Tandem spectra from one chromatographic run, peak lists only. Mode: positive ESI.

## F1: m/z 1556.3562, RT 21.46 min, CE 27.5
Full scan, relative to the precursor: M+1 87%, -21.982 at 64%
Strong: m/z 164.805 259.009 589.845 883.784 1241.075
Weak: m/z 112.807 195.333

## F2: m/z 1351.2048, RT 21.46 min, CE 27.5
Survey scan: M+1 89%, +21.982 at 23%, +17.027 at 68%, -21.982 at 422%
Strong: m/z 98.852 111.147 272.997 369.352 648.107 765.445 944.583 1168.453

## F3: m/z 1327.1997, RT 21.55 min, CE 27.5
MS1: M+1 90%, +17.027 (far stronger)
Strong: m/z 91.951 147.118 369.353 610.452
Weak: m/z 193.157 222.156 327.901

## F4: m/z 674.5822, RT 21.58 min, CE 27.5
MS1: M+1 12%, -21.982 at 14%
Strong: m/z 303.231 304.234 305.237 674.585
Weak: m/z 91.952 95.086 109.101 256.304 302.252 632.751

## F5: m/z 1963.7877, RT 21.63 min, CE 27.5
Strong: m/z 369.353
Weak: m/z 135.117 147.117 149.133 161.133 175.149 189.164 243.212 287.274 370.356

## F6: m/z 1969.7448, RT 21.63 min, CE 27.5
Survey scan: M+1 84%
Strong: m/z 303.230 671.576
Weak: m/z 304.233 329.246 369.353 370.356 672.580 697.592 698.598

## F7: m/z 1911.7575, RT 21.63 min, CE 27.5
Strong: m/z 369.353
Weak: m/z 135.117 147.117 161.133 175.149 189.164 233.227 243.212 259.243 370.356

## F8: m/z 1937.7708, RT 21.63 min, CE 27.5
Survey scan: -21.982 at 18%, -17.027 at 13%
Strong: m/z 369.353
Weak: m/z 135.117 147.117 161.133 175.149 189.164 233.228 243.211 257.227 370.356

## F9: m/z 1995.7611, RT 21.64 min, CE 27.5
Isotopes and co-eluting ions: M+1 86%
Strong: m/z 303.230 329.246 671.576 697.591
Weak: m/z 147.117 369.351 370.356 672.577 697.715 698.596

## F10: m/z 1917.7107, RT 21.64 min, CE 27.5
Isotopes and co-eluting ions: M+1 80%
Strong: m/z 303.230 671.576 672.580
Weak: m/z 304.234 369.352 370.355 371.359 694.415

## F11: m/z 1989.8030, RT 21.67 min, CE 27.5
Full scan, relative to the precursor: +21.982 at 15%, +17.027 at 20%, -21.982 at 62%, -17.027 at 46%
Strong: m/z 369.353
Weak: m/z 147.117 161.133 175.149 189.164 215.180 233.227 243.212 287.274 370.357

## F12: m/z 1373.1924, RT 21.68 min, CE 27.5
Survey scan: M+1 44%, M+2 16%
Strong: m/z 329.246 330.250 697.592 698.593
Weak: m/z 369.351 723.605 1083.782

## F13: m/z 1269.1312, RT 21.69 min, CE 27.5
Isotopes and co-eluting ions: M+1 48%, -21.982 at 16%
Strong: m/z 91.951 303.230 671.575 672.578
Weak: m/z 95.087 179.078 184.193 304.232 805.821

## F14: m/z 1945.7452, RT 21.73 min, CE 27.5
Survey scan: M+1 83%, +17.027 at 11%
Strong: m/z 303.230 671.576 672.584 685.592 697.592
Weak: m/z 369.353 659.575 673.592 698.607 699.607

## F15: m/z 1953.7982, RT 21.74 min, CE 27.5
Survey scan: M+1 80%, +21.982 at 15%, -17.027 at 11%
Strong: m/z 369.352 370.355
Weak: m/z 135.117 147.117 161.133 243.212 383.372 397.386 628.741 798.757

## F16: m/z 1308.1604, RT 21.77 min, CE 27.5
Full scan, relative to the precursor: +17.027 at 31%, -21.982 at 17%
Strong: m/z 91.951 303.231 671.577 697.593
Weak: m/z 95.086 329.245 369.353 370.354 398.386 1171.729

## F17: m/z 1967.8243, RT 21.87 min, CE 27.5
Strong: m/z 369.353
Weak: m/z 135.116 161.132 249.725 350.354 462.592 479.727 491.361 701.689 704.637

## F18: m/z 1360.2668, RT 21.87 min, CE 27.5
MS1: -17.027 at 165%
Strong: m/z 220.896 268.070 369.350 382.222 517.893 542.023 560.887 677.240 756.957 802.262

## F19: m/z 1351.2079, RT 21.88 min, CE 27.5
Strong: m/z 331.261 351.943 369.353 570.857 699.599 700.604 889.336 889.512 916.971 1334.425

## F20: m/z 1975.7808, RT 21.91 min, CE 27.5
Strong: m/z 305.246 369.353 673.591
Weak: m/z 147.117 161.133 243.211 306.248 370.356 371.359 674.595

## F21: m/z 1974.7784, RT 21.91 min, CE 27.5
Strong: m/z 305.246 369.353 370.356 371.359 673.592
Weak: m/z 147.117 161.133 162.136 175.148 243.212

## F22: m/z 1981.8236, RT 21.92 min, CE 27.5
Strong: m/z 305.246 369.353 370.356 371.360 673.591 680.637
Weak: m/z 147.117 161.133 175.149 312.289

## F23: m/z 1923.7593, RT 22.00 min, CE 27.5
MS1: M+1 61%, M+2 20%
Strong: m/z 305.246 647.576 673.592
Weak: m/z 161.133 279.230 369.353 370.356 371.361 648.580 674.595

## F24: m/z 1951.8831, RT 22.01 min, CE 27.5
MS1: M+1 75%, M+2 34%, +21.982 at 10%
Strong: m/z 369.353 673.593 674.595
Weak: m/z 135.117 147.117 161.133 175.149 305.246 370.356 675.601

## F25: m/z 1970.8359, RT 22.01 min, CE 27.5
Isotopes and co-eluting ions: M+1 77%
Strong: m/z 369.353
Weak: m/z 147.117 149.133 161.133 175.149 243.211 287.275 370.356 680.636 687.612

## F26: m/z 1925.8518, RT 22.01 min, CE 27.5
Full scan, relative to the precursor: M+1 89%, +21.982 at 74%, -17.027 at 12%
Strong: m/z 369.353 673.591 674.595
Weak: m/z 147.117 161.133 305.246 370.356 647.577 648.580 675.601

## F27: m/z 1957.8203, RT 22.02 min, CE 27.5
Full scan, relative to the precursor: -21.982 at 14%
Strong: m/z 369.353 383.368 673.592 674.595 680.635 681.640
Weak: m/z 147.117 161.133 305.247 312.290

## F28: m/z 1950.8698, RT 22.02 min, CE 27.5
Strong: m/z 305.246 369.353 673.591 674.595
Weak: m/z 135.117 147.117 161.133 306.250 370.357 675.602

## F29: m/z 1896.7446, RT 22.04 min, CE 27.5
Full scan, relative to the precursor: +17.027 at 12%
Strong: m/z 279.230 647.576 648.580
Weak: m/z 161.133 280.235 320.257 369.352 370.355 688.603 689.611

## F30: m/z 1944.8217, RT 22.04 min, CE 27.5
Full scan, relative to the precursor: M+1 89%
Strong: m/z 369.353
Weak: m/z 135.117 147.117 149.133 161.133 175.148 203.180 243.212 257.227 370.356

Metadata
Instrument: Thermo Q Exactive Orbitrap
Study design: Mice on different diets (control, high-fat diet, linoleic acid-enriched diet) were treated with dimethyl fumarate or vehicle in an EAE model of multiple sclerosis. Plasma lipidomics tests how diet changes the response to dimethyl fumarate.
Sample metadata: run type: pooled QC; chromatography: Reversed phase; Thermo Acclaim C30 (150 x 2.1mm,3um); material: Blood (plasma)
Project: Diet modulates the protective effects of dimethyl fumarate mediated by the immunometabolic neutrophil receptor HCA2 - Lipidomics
